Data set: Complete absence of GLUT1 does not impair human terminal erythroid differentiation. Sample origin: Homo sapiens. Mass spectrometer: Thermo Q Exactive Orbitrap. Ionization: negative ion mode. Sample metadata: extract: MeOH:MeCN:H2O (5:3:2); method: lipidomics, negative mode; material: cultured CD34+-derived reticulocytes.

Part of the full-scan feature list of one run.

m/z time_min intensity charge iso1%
315.2288 0.48 4.5e4 - -
325.1032 0.48 4.4e4 - -
215.1103 0.48 4.3e4 - -
341.0768 0.48 3.1e4 - -
149.0961 0.48 2.7e4 - -
174.0010 0.48 2.1e4 - -
169.0609 0.48 2.1e4 - -
246.1011 0.48 2.0e4 - -
261.1356 0.48 1.9e4 - -
141.0908 0.49 3.4e4 - -
180.9226 0.49 3.3e4 - -
628.3466 0.49 2.5e4 - -
144.0555 0.49 1.7e4 - -
337.2361 0.49 2.0e4 - -
583.3601 0.50 8.0e4 - -
168.0017 0.50 7.9e4 - -
381.0090 0.50 4.4e4 - -
140.8415 0.50 2.8e4 - -
168.0768 0.50 2.2e4 - -
285.0261 0.50 2.1e4 - -
269.1759 0.51 1.1e5 - -
138.0184 0.51 2.9e4 - -
171.0191 0.51 2.6e4 - -
311.1866 0.51 2.5e4 - -
327.1814 0.51 1.3e5 - -
177.0911 0.51 6.9e4 - -
141.0098 0.51 6.0e4 - -
213.9257 0.51 3.5e4 - -
154.0498 0.51 2.0e4 - -
317.9765 0.52 8.0e4 - -
242.0514 0.52 5.1e4 - -
235.1336 0.52 4.3e4 - -
281.1757 0.52 2.3e4 - -
325.1657 0.52 1.9e4 - -
180.1133 0.52 1.9e4 - -
367.1051 0.53 5.0e4 - -
287.1289 0.53 3.8e4 - -
145.0858 0.53 1.8e4 - -
329.2334 0.55 9.3e4 - -
267.1238 0.55 5.3e4 - -
